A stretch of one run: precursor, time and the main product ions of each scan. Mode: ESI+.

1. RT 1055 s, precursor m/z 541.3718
m/z (Th)	intensity
541.3708	999

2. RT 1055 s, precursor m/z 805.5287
m/z (Th)	intensity
805.5281	999

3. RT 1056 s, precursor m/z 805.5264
m/z (Th)	intensity
804.5166	18
805.5283	999

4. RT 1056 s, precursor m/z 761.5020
m/z (Th)	intensity
86.0967	25
125.0001	19
184.0734	154
185.0768	18
761.5015	999

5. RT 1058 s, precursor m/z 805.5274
m/z (Th)	intensity
803.5134	13
805.5284	999

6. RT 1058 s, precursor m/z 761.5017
m/z (Th)	intensity
86.0960	20
125.0004	13
184.0735	115
185.0772	23
759.4819	13
761.5015	999

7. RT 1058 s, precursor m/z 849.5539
m/z (Th)	intensity
199.1327	19
849.5533	999

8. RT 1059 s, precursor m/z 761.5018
m/z (Th)	intensity
86.0964	9
184.0733	67
185.0772	9
761.5015	999

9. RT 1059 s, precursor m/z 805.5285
m/z (Th)	intensity
805.5280	999

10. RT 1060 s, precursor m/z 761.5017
m/z (Th)	intensity
184.0735	57
185.0771	12
199.1333	6
761.5012	999

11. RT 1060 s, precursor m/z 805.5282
m/z (Th)	intensity
805.5266	999

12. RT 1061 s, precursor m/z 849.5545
m/z (Th)	intensity
199.1330	7
849.5531	999

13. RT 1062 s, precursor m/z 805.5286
m/z (Th)	intensity
805.5283	999

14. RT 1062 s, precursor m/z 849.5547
m/z (Th)	intensity
199.1331	6
551.3027	8
849.5533	999

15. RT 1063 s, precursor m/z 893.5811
m/z (Th)	intensity
199.1333	9
595.3286	13
893.5800	999

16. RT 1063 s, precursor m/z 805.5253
m/z (Th)	intensity
507.2748	7
805.5275	999

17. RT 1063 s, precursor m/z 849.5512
m/z (Th)	intensity
199.1333	8
551.3008	6
849.5534	999

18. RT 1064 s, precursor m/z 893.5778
m/z (Th)	intensity
199.1328	9
595.3300	13
893.5800	999

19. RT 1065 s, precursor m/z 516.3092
m/z (Th)	intensity
89.0596	45
215.1268	72
227.2013	160
480.2977	45
480.7999	33
516.3082	999

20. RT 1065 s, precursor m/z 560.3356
m/z (Th)	intensity
215.1279	76
227.2010	125
325.2726	29
524.3255	47
560.3350	999

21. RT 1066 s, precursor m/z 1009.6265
m/z (Th)	intensity
1009.6254	999

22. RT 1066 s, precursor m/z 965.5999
m/z (Th)	intensity
199.1319	36
965.6000	999

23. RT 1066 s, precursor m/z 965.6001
m/z (Th)	intensity
963.5938	24
965.6021	999

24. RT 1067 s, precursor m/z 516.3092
m/z (Th)	intensity
215.1279	50
227.2005	112
480.2983	34
516.3081	999

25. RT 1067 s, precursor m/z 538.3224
m/z (Th)	intensity
215.1275	56
227.2012	104
502.3118	32
538.3210	999

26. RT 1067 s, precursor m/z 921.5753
m/z (Th)	intensity
921.5736	999

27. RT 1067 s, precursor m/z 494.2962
m/z (Th)	intensity
133.0858	47
215.1276	46
227.2007	122
494.2958	999

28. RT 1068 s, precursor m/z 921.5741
m/z (Th)	intensity
199.1342	23
921.5740	999

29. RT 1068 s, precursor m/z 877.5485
m/z (Th)	intensity
877.5469	999

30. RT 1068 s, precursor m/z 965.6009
m/z (Th)	intensity
199.1335	38
965.6001	999

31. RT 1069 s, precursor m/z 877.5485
m/z (Th)	intensity
877.5486	999

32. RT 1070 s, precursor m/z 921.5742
m/z (Th)	intensity
199.1330	31
921.5743	999

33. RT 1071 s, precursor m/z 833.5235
m/z (Th)	intensity
833.5222	999

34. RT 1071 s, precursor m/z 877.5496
m/z (Th)	intensity
199.1319	46
877.5486	999

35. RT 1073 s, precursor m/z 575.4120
m/z (Th)	intensity
199.1335	49
575.4127	999

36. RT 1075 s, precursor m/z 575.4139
m/z (Th)	intensity
199.1334	48
575.4130	999

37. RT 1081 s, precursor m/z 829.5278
m/z (Th)	intensity
227.1641	119
497.3250	79
829.5275	999

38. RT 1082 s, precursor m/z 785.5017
m/z (Th)	intensity
199.1340	44
227.1654	62
785.5010	999

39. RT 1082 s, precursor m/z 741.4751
m/z (Th)	intensity
199.1331	47
227.1648	77
741.4761	999

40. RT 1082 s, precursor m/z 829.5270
m/z (Th)	intensity
227.1637	84
497.3244	66
829.5272	999

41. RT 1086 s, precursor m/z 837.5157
m/z (Th)	intensity
199.0948	108
200.1015	124
214.1176	116
215.0898	61
230.1113	67
243.1204	105
244.1283	79
257.1358	93
271.1510	141
274.1391	88
287.1464	218
329.1567	91
331.1731	161
347.1683	62
373.1828	78
375.1992	142
417.2093	63
419.2250	109
463.2522	63
507.2762	140
579.2969	132
607.3268	72
679.3860	999
680.3898	363
681.3934	71
695.3817	867
696.3850	297
837.5161	112

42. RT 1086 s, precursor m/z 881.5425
m/z (Th)	intensity
111.0417	62
199.0941	113
200.1011	84
214.1179	94
230.1125	73
243.1204	103
244.1277	73
257.1350	97
271.1516	120
274.1388	67
287.1460	122
318.1646	58
331.1733	188
375.1993	120
419.2236	104
463.2500	84
507.2780	76
551.3033	115
623.3251	121
651.3544	94
723.4130	999
724.4163	364
725.4200	72
739.4079	842
740.4122	290
741.4145	85
835.5393	58
881.5421	162

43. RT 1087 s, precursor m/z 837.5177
m/z (Th)	intensity
111.0413	62
199.0943	105
200.1017	144
214.1181	132
230.1128	92
243.1208	115
244.1281	76
257.1361	110
271.1516	151
274.1396	127
287.1470	223
303.1419	72
329.1577	71
331.1732	181
373.1831	68
375.2000	125
419.2259	97
463.2522	68
507.2780	120
579.2982	134
607.3290	70
679.3875	999
680.3907	347
681.3944	83
695.3824	923
696.3844	321
697.3892	58
837.5174	140

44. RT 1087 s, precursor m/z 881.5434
m/z (Th)	intensity
199.0939	132
200.1022	95
214.1174	111
230.1120	75
243.1203	159
244.1284	84
257.1364	101
271.1520	153
274.1389	79
287.1467	173
329.1573	63
331.1732	155
373.1838	65
375.1992	132
419.2252	124
463.2520	107
507.2785	61
551.3027	134
623.3242	129
651.3566	90
723.4131	999
724.4172	375
725.4183	75
739.4081	943
740.4118	343
741.4153	75
835.5371	61
881.5440	158

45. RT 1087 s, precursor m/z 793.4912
m/z (Th)	intensity
111.0416	60
199.0938	120
200.1017	113
214.1172	115
230.1128	93
243.1199	166
244.1273	75
257.1360	75
259.1152	60
271.1516	86
274.1385	84
285.1308	106
287.1465	215
303.1417	65
329.1574	97
331.1729	138
375.1992	117
391.1931	60
419.2251	75
463.2506	146
535.2712	162
563.3036	90
635.3600	999
636.3635	317
651.3551	960
652.3581	275
653.3613	71
793.4899	100

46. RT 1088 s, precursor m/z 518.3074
m/z (Th)	intensity
197.0789	146
199.1328	231
200.1019	81
241.1049	84
243.1201	130
271.1513	89
285.1314	86
287.1467	88
309.1599	106
317.1573	98
331.1732	121
353.1862	85
389.1964	243
389.6974	93
403.2130	84
417.2275	95
419.2254	117
425.2417	110
439.2407	999
439.7421	430
440.2436	139
447.2379	748
447.7385	348
448.2408	89
463.2511	210
479.2459	126
495.3035	123
507.2776	170

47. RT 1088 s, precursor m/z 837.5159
m/z (Th)	intensity
199.0942	130
200.1020	167
214.1180	139
230.1127	106
243.1207	141
244.1284	89
257.1361	112
271.1521	137
274.1391	125
287.1467	240
303.1416	70
318.1653	61
329.1570	81
331.1729	197
373.1836	85
375.1993	137
419.2251	120
463.2516	88
507.2773	134
579.2978	143
607.3282	86
679.3863	999
680.3900	363
681.3924	78
695.3812	927
696.3848	310
697.3876	60
837.5161	127

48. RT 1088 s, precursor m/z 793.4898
m/z (Th)	intensity
199.0945	120
200.1016	146
214.1177	130
230.1126	99
243.1205	187
244.1272	75
257.1354	87
259.1155	82
271.1515	106
274.1393	77
285.1314	93
287.1465	238
318.1649	69
329.1577	121
331.1728	159
373.1835	73
375.1989	115
419.2251	75
463.2518	144
535.2718	156
563.3033	88
635.3608	999
636.3638	328
637.3671	71
651.3557	986
652.3586	308
653.3607	70
793.4895	100

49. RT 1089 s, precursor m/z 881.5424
m/z (Th)	intensity
199.0942	127
200.1014	106
214.1173	136
215.0887	57
230.1123	77
243.1204	140
244.1277	73
257.1362	110
271.1515	141
274.1388	87
287.1467	157
331.1729	170
373.1841	71
375.1993	151
417.2100	60
419.2248	113
463.2503	105
507.2755	69
551.3022	124
623.3239	130
651.3547	89
723.4119	999
724.4157	404
725.4177	87
739.4073	898
740.4102	353
741.4126	67
881.5424	146

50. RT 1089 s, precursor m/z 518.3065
m/z (Th)	intensity
197.0789	117
198.0861	80
199.0937	79
199.1326	168
213.0737	75
241.1042	79
243.1204	86
271.1520	74
285.1310	85
317.1568	92
331.1737	117
353.1860	81
389.1964	190
389.6973	84
417.2292	77
419.2257	86
425.2419	84
435.2209	79
439.2407	999
439.7422	402
440.2441	137
447.2380	770
447.7397	314
448.2424	94
463.2506	217
479.2461	76
495.3030	120
507.2769	174

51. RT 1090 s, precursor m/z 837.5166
m/z (Th)	intensity
199.0939	127
200.1017	166
214.1178	153
227.1257	68
230.1130	104
243.1207	149
244.1277	95
257.1361	117
271.1519	148
274.1393	120
287.1465	255
303.1412	72
329.1572	106
331.1730	193
373.1840	100
375.1992	138
419.2253	121
463.2521	69
507.2772	139
579.2988	170
607.3282	85
679.3870	999
680.3906	343
681.3922	75
695.3818	863
696.3851	319
697.3871	68
837.5183	120

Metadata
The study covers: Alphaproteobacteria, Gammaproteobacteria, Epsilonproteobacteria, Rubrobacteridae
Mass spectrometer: maXis
Method: C18 reversed phase, positive ESI, maXis QToF
Extract: acetone extract of biomass
Material: bacterial cells
Project: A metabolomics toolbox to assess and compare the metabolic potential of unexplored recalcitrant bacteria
